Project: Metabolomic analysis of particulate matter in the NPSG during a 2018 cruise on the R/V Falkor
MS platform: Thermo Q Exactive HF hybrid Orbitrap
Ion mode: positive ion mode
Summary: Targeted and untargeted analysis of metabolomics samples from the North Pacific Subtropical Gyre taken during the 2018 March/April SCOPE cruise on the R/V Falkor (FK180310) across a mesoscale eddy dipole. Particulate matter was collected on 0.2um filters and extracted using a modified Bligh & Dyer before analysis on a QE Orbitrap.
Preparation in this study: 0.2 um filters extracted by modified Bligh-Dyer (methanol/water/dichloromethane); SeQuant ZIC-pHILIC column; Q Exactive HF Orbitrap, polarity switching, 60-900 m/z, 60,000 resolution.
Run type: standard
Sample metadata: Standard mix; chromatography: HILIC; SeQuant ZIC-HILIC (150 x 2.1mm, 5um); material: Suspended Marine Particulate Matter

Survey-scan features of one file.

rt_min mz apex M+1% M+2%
0.06 61.029 2.3e6 3 -
0.09 123.055 4.7e6 - -
0.10 83.061 5.9e6 - -
0.10 75.056 4.3e6 - -
0.10 111.092 3.8e6 - -
0.10 74.097 3.7e6 - -
0.10 108.056 3.7e6 - -
0.10 64.016 3.1e6 - -
0.10 124.087 2.9e6 - -
0.10 74.061 2.9e6 - -
0.10 314.903 2.9e6 - -
0.10 84.056 2.9e6 - -
0.10 110.072 2.9e6 - -
0.10 94.046 2.6e6 - -
0.10 154.097 2.0e6 - -
0.10 126.066 1.7e6 - -
0.10 125.082 1.7e6 - -
0.10 163.098 1.7e6 - -
0.10 113.071 1.4e6 - -
0.10 99.056 1.4e6 - -
0.10 88.076 1.3e6 - -
0.10 420.867 1.3e6 - -
0.10 85.077 1.2e6 - -
0.10 117.066 1.2e6 - -
0.10 87.056 1.1e6 - -
0.10 72.081 1.1e6 - -
0.10 164.067 1.1e6 - -
0.10 570.810 1.1e6 - -
0.10 127.087 1.0e6 - -
0.10 69.045 1.0e6 - -
0.10 113.108 9.3e5 - -
0.10 61.040 9.2e5 - -
0.10 89.071 8.3e5 - -
0.10 811.803 8.1e5 - -
0.10 95.061 8.1e5 - -
0.10 99.092 7.9e5 - -
0.10 268.893 7.1e5 - -
0.10 85.040 6.6e5 - -
0.10 853.794 6.4e5 - -
0.10 138.066 6.3e5 - -
0.10 88.051 6.1e5 - -
0.10 111.056 6.0e5 - -
0.10 308.886 5.8e5 - -
0.10 227.937 5.7e5 - -
0.10 780.802 5.6e5 - -
0.10 86.061 5.4e5 - -
0.10 466.842 5.2e5 - -
0.10 374.858 5.0e5 - -
0.10 100.113 4.9e5 - -
0.10 101.035 4.2e5 - -
0.10 103.051 4.0e5 - -
0.10 70.066 3.9e5 - -
0.12 486.839 6.3e6 6 -
0.12 552.811 5.2e6 7 -
0.12 508.847 3.6e6 - -
0.12 592.829 3.0e6 - -
0.12 252.928 2.6e6 - -
0.12 530.830 2.3e6 - -
0.12 738.811 2.3e6 - -
0.12 614.812 2.1e6 - -
0.12 658.775 1.8e6 - -
0.12 685.830 1.8e6 - -
0.12 822.794 1.5e6 - -
0.12 727.820 1.4e6 - -
0.12 698.795 1.4e6 - -
0.12 758.821 1.2e6 - -
0.12 769.812 1.1e6 - -
0.12 612.838 1.1e6 - -
0.12 581.838 1.1e6 - -
0.12 358.893 1.0e6 - -
0.12 884.794 1.0e6 - -
0.12 231.116 9.7e5 - -
0.12 782.775 9.0e5 - -
0.12 665.820 8.8e5 - -
0.12 720.776 8.7e5 - -
0.12 539.846 8.6e5 - -
0.12 696.820 8.4e5 - -
0.12 541.818 8.4e5 - -
0.12 88.113 8.1e5 - -
0.12 760.794 7.7e5 - -
0.12 842.802 6.6e5 - -
0.12 634.820 6.2e5 - -
0.12 718.801 5.6e5 - -
0.12 742.752 5.3e5 - -
0.12 844.773 5.1e5 - -
0.12 791.794 4.9e5 - -
0.12 764.739 4.6e5 - -
0.12 833.785 4.6e5 - -
0.12 698.764 4.1e5 - -
0.12 403.887 4.0e5 - -
0.12 826.737 3.7e5 - -
0.16 272.970 8.4e5 - -
0.30 296.046 3.2e6 4 -
0.30 269.035 4.5e5 - -
0.93 123.081 2.3e6 - -
1.36 265.003 9.4e5 - -
1.44 250.988 1.3e7 - -
1.44 312.040 1.7e6 - -
1.44 282.279 8.0e5 23 -
1.57 325.237 5.0e5 21 16
1.59 338.342 2.3e6 24 3
1.59 307.227 4.0e5 24 -
1.60 159.102 9.7e5 9 -
1.60 418.191 6.8e5 29 -
1.60 387.180 5.2e5 26 -
1.60 404.207 4.8e5 28 -
1.62 115.076 5.0e6 6 -
1.62 234.134 3.8e6 10 -
1.62 87.045 2.6e6 - -
1.62 217.107 1.3e6 12 -
1.62 145.086 8.9e5 - -
1.62 248.113 5.7e5 - -
1.62 378.309 4.6e5 29 -
1.62 262.165 4.3e5 - -
1.63 101.060 5.9e6 6 -
1.63 220.118 3.1e6 10 -
1.63 203.091 8.8e5 - -
1.63 288.290 5.6e5 18 -
1.66 352.233 2.8e6 18 -
1.66 221.185 6.9e5 - -
1.66 228.196 5.3e5 14 -
1.66 190.107 4.3e5 - -
1.68 289.133 4.2e6 20 3
1.68 207.159 1.7e6 12 6
1.68 224.186 9.5e5 - -
1.68 306.161 6.8e5 23 -
1.68 130.086 6.2e5 - -
1.68 334.191 4.9e5 25 -
1.69 130.065 3.5e6 - -
1.69 225.196 5.6e5 16 -
1.71 163.133 3.9e5 - -
1.72 204.087 3.6e6 8 -
1.77 275.118 1.9e6 20 -
1.77 133.086 6.6e5 - -
1.79 149.023 9.8e5 9 -
1.79 206.081 8.9e5 - -
1.79 109.102 5.5e5 - -
1.79 121.101 4.5e5 - -
1.80 291.113 2.5e6 19 -
1.80 223.125 1.9e6 16 -
1.80 217.078 5.1e5 16 -
1.82 260.149 5.7e5 - -
1.85 137.163 1.2e7 3 -
1.85 138.167 8.6e5 - -
1.85 134.145 7.4e5 - -
1.86 133.138 3.4e6 8 -
1.86 250.129 1.1e6 8 -
1.86 233.102 8.4e5 13 -
1.86 255.084 4.7e5 - -
1.88 344.228 4.0e5 - -
1.91 320.170 6.3e5 15 -
1.92 292.139 3.4e6 13 -
1.92 294.155 1.3e6 11 -
1.92 277.128 5.7e5 - -
1.92 299.110 4.6e5 - -
1.92 275.112 4.5e5 - -
1.94 322.186 4.8e5 - -
1.98 146.060 3.4e6 10 -
1.98 118.065 1.6e6 14 -
1.98 246.134 5.4e5 - -
2.00 239.149 4.8e5 - -
2.00 397.912 4.0e5 - -
2.00 211.133 3.8e5 - -
2.00 188.958 3.7e5 - -
2.03 236.113 9.2e5 - -
2.03 219.086 5.4e5 - -
2.03 241.068 4.1e5 - -
2.09 148.097 1.2e6 7 -
2.09 278.160 1.1e6 13 -
2.09 114.092 8.3e5 - -
2.09 255.084 5.6e5 - -
2.09 195.123 5.5e5 - -
2.11 85.029 6.1e6 5 -
2.11 131.070 3.2e6 7 -
2.12 138.091 3.6e6 9 -
2.14 306.118 5.1e5 - -
2.14 171.102 3.8e5 - -
2.15 169.086 1.4e6 10 -
2.15 97.065 1.3e6 7 -
2.15 223.200 1.1e6 - -
2.15 111.081 1.0e6 10 -
2.15 95.086 8.8e5 - -
2.15 183.102 7.8e5 10 -
2.15 109.065 6.1e5 - -
2.15 227.128 6.1e5 12 -
2.15 99.044 4.9e5 - -
2.15 153.091 3.7e5 - -
2.15 358.260 3.7e5 33 -
2.17 248.113 3.8e6 10 -
2.17 231.086 1.3e6 - -
2.17 113.060 1.1e6 - -
2.17 239.139 9.1e5 10 21
2.17 276.144 5.2e5 - -
2.17 139.075 4.9e5 - -
2.17 290.123 4.3e5 - -
2.18 134.081 9.9e5 - -
2.18 117.055 8.2e5 - -
2.18 264.144 6.7e5 - -
2.18 132.102 4.9e5 - -
2.18 280.139 4.0e5 - -
2.20 124.087 8.5e5 - -
2.27 170.118 5.4e5 14 -
2.27 168.066 4.0e5 - -
2.30 206.139 5.0e7 9 1
2.30 152.071 1.3e6 - -
2.30 188.128 1.1e6 - -
2.30 104.071 1.0e6 - -
2.30 164.093 4.0e5 - -
2.32 124.041 1.2e6 - -
2.33 298.097 4.8e7 12 4
2.33 238.107 8.7e6 12 1
2.33 141.051 1.4e6 - -
2.35 228.121 1.9e6 11 -
2.35 181.031 3.9e5 - -
2.39 250.128 1.0e6 - -
2.41 206.102 1.9e7 9 1
2.41 87.045 1.5e7 4 1
2.41 189.076 5.8e6 8 1
2.41 211.058 2.0e6 9 -
2.41 103.039 1.9e6 5 -
2.41 171.065 1.6e6 10 -
2.41 191.091 8.2e5 11 -
2.45 128.071 4.6e5 - -
2.47 234.134 1.8e6 - -
2.50 260.113 2.0e6 - -
2.56 220.082 2.0e6 10 -
2.58 192.138 4.6e5 16 -
2.71 124.059 8.2e5 - -
2.76 123.055 1.2e7 - -
2.93 213.073 5.9e5 - -
2.97 74.097 1.1e6 - -
2.99 100.076 7.7e5 - -
2.99 192.888 6.8e5 - -
2.99 105.954 5.5e5 - -
3.00 413.778 1.2e6 9 67
3.00 194.886 7.0e5 - -
3.00 253.026 6.6e5 12 47
3.02 150.077 1.1e8 7 -
3.02 144.982 3.2e7 4 45
3.02 233.915 2.2e7 5 89
3.02 324.846 5.0e6 5 45
3.02 353.936 4.8e6 4 45
3.02 237.911 4.4e6 5 -
3.02 322.847 3.7e6 6 -
3.02 151.075 2.1e6 9 -
3.02 411.780 6.6e5 - -
3.02 121.966 6.3e5 - -
3.02 341.958 3.8e5 - -
3.03 442.869 7.1e5 - -
3.05 103.956 1.2e6 - -
3.05 74.097 1.2e6 9 -
3.05 444.867 6.6e5 - -
3.08 253.106 1.0e6 - -
3.11 92.037 1.3e6 - -
3.17 136.062 2.1e7 5 -
3.17 502.090 4.4e5 - -
3.17 137.059 3.9e5 - -
3.18 252.109 6.7e7 11 1
3.20 124.042 7.0e5 - -
3.21 100.076 7.5e5 - -
3.23 137.096 4.6e5 - -
3.28 105.055 4.1e5 - -
3.32 118.065 1.7e6 10 -
3.34 166.123 6.1e7 11 1
3.34 121.065 1.2e7 8 -
3.34 103.055 1.1e6 10 -
3.34 150.112 1.0e6 9 -
3.34 153.074 8.0e5 9 -
3.35 171.084 1.2e6 8 -
3.35 91.055 1.1e6 - -
3.35 93.070 5.0e5 - -
3.52 121.040 4.5e5 - -
3.70 124.039 6.1e7 6 -
3.70 100.076 7.7e5 - -
3.76 137.046 1.5e6 5 -
3.85 268.104 5.7e7 11 1
3.85 269.101 6.6e5 - -
3.86 518.085 3.9e5 - -
3.94 122.097 3.8e6 - -
4.12 136.062 9.1e6 6 -
4.14 138.056 1.3e7 5 -
4.29 314.092 1.3e6 - -
4.39 196.083 9.2e5 - -
4.47 136.994 7.4e5 - -
4.64 143.082 2.6e6 7 -
4.64 125.071 2.4e6 - -
4.66 124.039 1.1e6 6 -
4.66 150.077 1.1e6 - -
4.66 252.109 5.2e5 - -
4.66 108.045 4.4e5 - -
4.72 218.139 1.3e6 - -
4.73 138.055 1.4e7 8 -
4.75 251.125 5.7e6 11 -
4.75 148.048 9.0e5 - -
4.75 109.040 4.6e5 - -
4.76 154.053 1.7e6 5 -
4.78 126.066 8.8e7 5 -
4.78 127.063 1.0e6 - -
4.85 181.102 5.3e5 - -
4.93 174.022 2.2e6 6 4
5.14 166.086 8.2e5 9 -
5.16 120.081 7.6e5 11 -
5.34 137.046 4.5e7 6 -
5.34 159.028 2.3e6 7 -
5.34 198.099 1.3e6 - -
5.34 138.043 6.2e5 - -
5.34 182.104 4.9e5 - -
5.47 285.144 8.7e5 18 -
5.59 90.092 4.3e7 5 -
5.59 72.081 2.8e6 5 -
5.61 144.102 3.1e6 9 -
5.74 132.102 4.4e6 6 -
5.83 206.139 3.8e5 - -
5.86 377.053 1.4e6 6 -
5.88 128.076 3.2e6 - -
5.88 76.076 2.1e6 - -
5.88 85.051 5.7e5 - -
5.94 127.073 1.0e8 - -
5.94 128.070 2.2e6 - -
5.94 157.097 4.3e5 - -
5.95 238.116 6.1e5 - -
5.98 223.094 3.8e6 9 -
6.00 112.051 6.3e7 4 -
6.00 117.049 6.4e6 2 2
6.01 228.092 7.5e5 8 -
6.01 113.048 7.1e5 - -
6.01 95.024 7.0e5 - -
6.03 162.112 6.2e5 10 -
6.03 134.033 5.9e5 - -
6.07 207.062 1.8e6 12 14
6.09 102.055 3.6e6 - -
6.09 182.067 1.3e6 7 -
6.09 166.035 8.2e5 - -
6.09 146.081 6.4e5 - -
6.20 124.041 9.9e5 - -
6.23 84.045 2.9e6 - -
6.23 102.128 9.0e5 8 -
6.24 124.041 1.0e6 - -
6.26 179.005 5.9e7 5 -
6.35 209.084 4.0e5 - -
6.42 141.066 9.1e5 - -
6.44 118.086 1.6e8 6 -
6.44 124.100 1.6e7 - -
6.44 330.060 3.7e6 11 -
6.44 119.084 6.3e5 - -
6.45 123.097 3.7e5 - -
6.48 152.057 7.3e5 - -
6.59 124.039 4.1e6 7 -
6.59 96.045 7.4e5 - -
6.59 158.118 4.6e5 - -
6.63 291.070 1.4e6 11 -
6.63 119.061 7.2e5 - -
6.65 137.046 1.3e7 5 -
6.65 269.088 2.7e6 12 -
6.92 153.077 8.4e5 6 -
6.94 150.058 5.6e5 - -
6.98 138.055 9.0e6 7 -
7.04 168.051 8.2e5 - -
7.06 207.105 9.3e5 12 -
7.06 347.145 8.5e5 16 -
7.06 209.077 8.5e5 - -
7.06 201.025 6.4e5 - -
7.09 294.118 2.3e6 13 -
7.09 176.128 7.4e5 10 -
7.10 276.108 3.0e6 - -
7.16 487.178 1.2e6 20 -
7.18 112.051 1.6e7 4 -
7.19 146.117 4.4e7 7 -
7.19 244.093 6.8e6 10 -
7.19 204.087 1.8e6 - -
7.19 186.076 1.1e6 9 -
7.19 222.097 1.1e6 8 -
7.19 168.066 5.7e5 - -
7.21 87.045 3.9e6 - -
7.29 185.092 3.9e5 - -
7.32 155.054 2.6e6 5 -
7.32 153.060 7.6e5 - -
7.33 174.039 1.6e6 - -
7.33 122.006 6.0e5 - -
7.33 170.118 5.8e5 - -
7.33 209.084 4.9e5 - -
7.36 152.057 1.4e7 - -
7.38 285.144 2.0e6 - -
7.40 162.112 1.5e7 8 1
7.42 175.108 2.5e6 8 -
7.45 158.081 1.1e6 8 -
7.52 168.069 6.1e5 9 -
7.54 236.149 4.9e6 10 -
7.54 148.097 3.6e6 6 -
7.54 171.113 9.6e5 10 -
7.57 104.071 1.3e6 - -
7.57 122.032 6.2e5 - -
7.58 121.032 7.8e7 4 5
7.58 173.092 6.7e5 - -
7.61 165.058 4.6e6 4 4
7.61 147.047 2.9e6 8 5
7.61 180.102 1.4e6 12 -
7.63 93.045 8.2e5 - -
7.63 161.094 4.1e5 - -
7.64 160.097 1.1e8 8 1
